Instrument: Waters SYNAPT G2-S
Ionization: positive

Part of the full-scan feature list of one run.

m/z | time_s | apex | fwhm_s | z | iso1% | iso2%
462.181 | 579 | 6.8e2 | 4 | - | - | -
146.045 | 579 | 6.4e2 | 7 | - | - | -
206.158 | 579 | 4.7e2 | 14 | - | - | -
398.067 | 580 | 1.2e3 | 5 | - | - | -
249.082 | 580 | 7.1e2 | 6 | - | - | -
270.009 | 580 | 6.3e2 | 4 | - | - | -
534.100 | 581 | 1.0e3 | 5 | - | - | -
495.096 | 581 | 9.0e2 | 7 | - | - | -
143.034 | 581 | 5.1e2 | 9 | - | - | -
760.218 | 582 | 1.9e3 | 107 | 1 | 51 | 16
238.038 | 582 | 1.6e3 | 9 | - | - | -
394.072 | 582 | 9.9e2 | 5 | - | - | -
221.010 | 582 | 7.3e2 | 9 | - | - | -
245.113 | 582 | 7.2e2 | 16 | - | - | -
327.031 | 582 | 6.2e2 | 9 | - | - | -
296.096 | 584 | 1.5e3 | 11 | - | - | -
313.015 | 584 | 6.1e2 | 8 | - | - | -
202.016 | 584 | 6.0e2 | 10 | - | - | -
244.128 | 584 | 6.0e2 | 12 | - | - | -
199.107 | 585 | 1.3e3 | 7 | - | - | -
335.154 | 585 | 9.5e2 | 8 | - | - | -
147.113 | 585 | 8.2e2 | 15 | - | - | -
835.238 | 585 | 7.1e2 | 27 | - | - | -
486.505 | 585 | 6.1e2 | 5 | - | - | -
616.250 | 585 | 5.6e2 | 13 | - | - | -
284.122 | 585 | 5.5e2 | 11 | - | - | -
300.094 | 585 | 4.7e2 | 9 | - | - | -
833.239 | 586 | 1.8e3 | 119 | - | - | -
686.198 | 586 | 1.6e3 | 36 | - | - | -
192.050 | 586 | 6.8e2 | 11 | - | - | -
534.095 | 587 | 1.5e3 | 9 | 1 | 27 | 17
250.037 | 587 | 1.5e3 | 16 | - | - | -
576.753 | 587 | 6.9e2 | 15 | - | - | -
759.221 | 588 | 2.3e3 | 254 | - | - | -
341.046 | 588 | 2.1e3 | 5 | 1 | 10 | 11
278.087 | 588 | 4.9e2 | 13 | - | - | -
182.988 | 588 | 4.7e2 | 10 | - | - | -
394.072 | 589 | 1.1e3 | 4 | - | - | -
486.501 | 589 | 8.8e2 | 10 | - | - | -
349.135 | 589 | 8.2e2 | 4 | - | - | -
454.152 | 589 | 7.5e2 | 6 | - | - | -
223.143 | 589 | 7.0e2 | 11 | - | - | -
256.116 | 589 | 6.7e2 | 9 | - | - | -
277.150 | 589 | 6.2e2 | 11 | - | - | -
472.165 | 589 | 5.2e2 | 10 | - | - | -
507.060 | 590 | 1.4e3 | 3 | - | - | -
491.085 | 590 | 9.2e2 | 5 | - | - | -
210.113 | 590 | 4.9e2 | 12 | - | - | -
298.050 | 590 | 4.7e2 | 8 | - | - | -
156.065 | 591 | 1.2e3 | 47 | - | - | -
289.150 | 591 | 1.1e3 | 22 | - | - | -
362.368 | 591 | 8.2e2 | 12 | - | - | -
276.155 | 591 | 8.2e2 | 8 | - | - | -
283.128 | 591 | 7.7e2 | 15 | - | - | -
197.139 | 592 | 5.8e2 | 13 | - | - | -
123.055 | 592 | 5.2e2 | 10 | - | - | -
205.118 | 593 | 2.4e3 | 15 | - | - | -
136.931 | 593 | 1.0e3 | 6 | - | - | -
130.050 | 593 | 9.9e2 | 4 | - | - | -
219.134 | 593 | 8.6e2 | 6 | - | - | -
259.038 | 593 | 8.2e2 | 5 | - | - | -
156.028 | 593 | 6.1e2 | 3 | - | - | -
241.082 | 593 | 5.9e2 | 5 | - | - | -
142.086 | 593 | 5.8e2 | 7 | - | - | -
291.002 | 594 | 1.2e3 | 6 | - | - | -
398.962 | 594 | 1.1e3 | 3 | - | - | -
426.933 | 594 | 1.1e3 | 5 | - | - | -
576.758 | 594 | 8.0e2 | 10 | - | - | -
235.128 | 594 | 4.8e2 | 20 | - | - | -
361.006 | 595 | 2.6e3 | 6 | - | - | -
317.017 | 595 | 2.3e3 | 6 | - | - | -
750.954 | 595 | 2.3e3 | 4 | - | - | -
186.991 | 595 | 1.5e3 | 6 | - | - | -
124.991 | 595 | 1.3e3 | 6 | - | - | -
393.981 | 595 | 1.3e3 | 8 | - | - | -
558.931 | 595 | 1.2e3 | 4 | - | - | -
318.996 | 595 | 1.1e3 | 7 | - | - | -
537.993 | 595 | 9.9e2 | 6 | - | - | -
386.987 | 595 | 9.0e2 | 7 | - | - | -
416.972 | 595 | 8.5e2 | 6 | - | - | -
168.981 | 595 | 8.2e2 | 6 | - | - | -
342.997 | 595 | 6.9e2 | 4 | - | - | -
435.089 | 595 | 6.2e2 | 4 | - | - | -
461.967 | 595 | 4.7e2 | 6 | - | - | -
438.978 | 596 | 1.2e3 | 6 | - | - | -
129.019 | 596 | 7.8e2 | 12 | - | - | -
201.956 | 596 | 7.0e2 | 18 | - | - | -
548.976 | 596 | 6.5e2 | 5 | - | - | -
433.990 | 597 | 2.1e3 | 6 | 2 | 46 | -
734.977 | 597 | 1.4e3 | 6 | 1 | 21 | -
542.952 | 597 | 1.3e3 | 7 | 1 | 23 | -
210.061 | 597 | 5.7e2 | 7 | - | - | -
640.931 | 597 | 5.2e2 | 6 | - | - | -
427.001 | 599 | 1.9e3 | 8 | 2 | 40 | -
139.002 | 599 | 7.0e2 | 8 | - | - | -
540.986 | 599 | 5.1e2 | 6 | 2 | 83 | -
740.973 | 600 | 2.1e3 | 10 | 1 | 69 | 65
195.050 | 600 | 2.1e3 | 9 | - | - | -
599.056 | 600 | 1.7e3 | 10 | 1 | 34 | -
533.000 | 600 | 1.7e3 | 7 | 2 | 68 | -
273.045 | 600 | 1.6e3 | 12 | 1 | 28 | -
329.989 | 600 | 1.3e3 | 7 | 2 | 45 | -
658.978 | 600 | 1.2e3 | 9 | 1 | 58 | -
436.987 | 600 | 1.2e3 | 6 | 2 | 82 | -
265.019 | 600 | 1.1e3 | 7 | - | - | -
639.999 | 600 | 9.5e2 | 7 | - | - | -
640.997 | 600 | 9.0e2 | 4 | 2 | 68 | -
756.952 | 600 | 7.6e2 | 8 | - | - | -
371.989 | 600 | 6.3e2 | 7 | 2 | 49 | -
347.092 | 600 | 5.9e2 | 10 | - | - | -
191.103 | 600 | 5.1e2 | 8 | - | - | -
241.019 | 600 | 4.9e2 | 16 | - | - | -
185.029 | 601 | 2.5e3 | 15 | 1 | 23 | 19
327.019 | 601 | 2.3e3 | 10 | - | - | -
322.001 | 601 | 1.9e3 | 5 | 2 | 44 | -
283.029 | 601 | 1.9e3 | 9 | 1 | 24 | 17
430.499 | 601 | 1.8e3 | 5 | 1 | 21 | -
419.014 | 601 | 1.8e3 | 9 | 2 | 44 | -
213.036 | 601 | 1.7e3 | 16 | - | - | -
169.046 | 601 | 1.7e3 | 14 | 1 | 22 | -
535.997 | 601 | 1.5e3 | 5 | 2 | 64 | -
127.024 | 601 | 1.4e3 | 13 | 1 | 18 | -
410.990 | 601 | 1.4e3 | 5 | 1 | 33 | 30
536.996 | 601 | 1.3e3 | 5 | 2 | 93 | -
195.014 | 601 | 1.3e3 | 16 | - | - | -
176.019 | 601 | 1.3e3 | 9 | - | - | -
632.010 | 601 | 1.3e3 | 5 | 2 | 123 | -
431.999 | 601 | 1.2e3 | 6 | 1 | 25 | -
303.019 | 601 | 1.2e3 | 8 | - | - | -
680.997 | 601 | 1.1e3 | 5 | 2 | 105 | -
125.025 | 601 | 1.1e3 | 15 | - | - | -
575.000 | 601 | 1.1e3 | 4 | 2 | 54 | -
728.022 | 601 | 9.2e2 | 5 | 2 | 122 | -
585.985 | 601 | 9.1e2 | 5 | 1 | 38 | -
125.008 | 601 | 8.6e2 | 13 | - | - | -
211.045 | 601 | 8.4e2 | 7 | - | - | -
142.035 | 601 | 8.4e2 | 6 | - | - | -
574.000 | 601 | 8.1e2 | 6 | 2 | 105 | -
140.055 | 601 | 7.9e2 | 14 | - | - | -
740.007 | 601 | 7.8e2 | 4 | 2 | 67 | -
257.013 | 601 | 7.4e2 | 12 | - | - | -
585.485 | 601 | 7.1e2 | 6 | - | - | -
210.024 | 601 | 7.1e2 | 11 | - | - | -
747.999 | 601 | 7.0e2 | 5 | - | - | -
185.041 | 601 | 6.9e2 | 19 | - | - | -
450.980 | 601 | 6.5e2 | 10 | - | - | -
168.032 | 601 | 6.4e2 | 6 | - | - | -
196.993 | 601 | 6.1e2 | 12 | - | - | -
584.985 | 601 | 6.0e2 | 5 | - | - | -
143.019 | 601 | 5.7e2 | 11 | - | - | -
543.985 | 601 | 5.4e2 | 5 | 2 | 59 | -
196.051 | 601 | 5.2e2 | 10 | - | - | -
692.485 | 601 | 4.8e2 | 8 | 2 | 100 | -
357.015 | 601 | 4.7e2 | 5 | - | - | -
215.002 | 601 | 4.7e2 | 10 | - | - | -
689.488 | 601 | 4.6e2 | 6 | 2 | 128 | -
109.013 | 602 | 1.9e3 | 12 | 1 | 13 | 21
143.030 | 602 | 1.8e3 | 15 | - | - | -
681.997 | 602 | 1.7e3 | 5 | 2 | 49 | -
141.039 | 602 | 1.5e3 | 14 | - | - | -
477.986 | 602 | 1.4e3 | 6 | 2 | 77 | -
296.993 | 602 | 1.4e3 | 7 | 1 | 31 | -
101.008 | 602 | 1.3e3 | 14 | - | - | -
323.000 | 602 | 1.1e3 | 6 | 2 | 47 | -
148.024 | 602 | 9.8e2 | 10 | - | - | -
126.022 | 602 | 9.2e2 | 15 | - | - | -
192.014 | 602 | 8.0e2 | 17 | - | - | -
339.004 | 602 | 7.6e2 | 5 | - | - | -
405.097 | 602 | 7.3e2 | 9 | - | - | -
466.954 | 602 | 6.9e2 | 7 | 1 | 40 | -
170.035 | 602 | 6.5e2 | 18 | - | - | -
167.036 | 602 | 6.5e2 | 16 | - | - | -
489.031 | 602 | 6.4e2 | 4 | - | - | -
197.029 | 602 | 6.2e2 | 12 | - | - | -
621.526 | 602 | 6.0e2 | 4 | - | - | -
633.973 | 602 | 5.8e2 | 7 | 2 | 105 | -
788.993 | 602 | 5.6e2 | 5 | - | - | -
212.041 | 602 | 5.3e2 | 8 | - | - | -
225.008 | 602 | 4.9e2 | 7 | - | - | -
195.028 | 603 | 1.0e3 | 11 | - | - | -
432.926 | 603 | 9.8e2 | 18 | 1 | 34 | 31
624.952 | 603 | 9.7e2 | 15 | 1 | 47 | -
274.042 | 603 | 6.9e2 | 12 | - | - | -
221.029 | 603 | 6.9e2 | 5 | - | - | -
153.003 | 603 | 6.3e2 | 10 | - | - | -
171.031 | 603 | 6.3e2 | 18 | - | - | -
196.028 | 603 | 5.5e2 | 6 | - | - | -
426.974 | 603 | 5.1e2 | 12 | - | - | -
724.337 | 603 | 5.0e2 | 10 | - | - | -
152.037 | 604 | 5.1e2 | 13 | - | - | -
328.021 | 604 | 5.0e2 | 12 | - | - | -
838.947 | 604 | 4.8e2 | 8 | - | - | -
216.019 | 604 | 4.7e2 | 16 | - | - | -
410.956 | 605 | 1.0e3 | 21 | - | - | -
742.977 | 605 | 7.1e2 | 4 | - | - | -
130.097 | 605 | 6.8e2 | 18 | - | - | -
816.977 | 605 | 6.1e2 | 9 | 1 | 33 | -
389.114 | 606 | 2.2e3 | 12 | 1 | 25 | 22
741.979 | 606 | 5.6e2 | 7 | - | - | -
116.070 | 608 | 1.3e3 | 15 | - | - | -
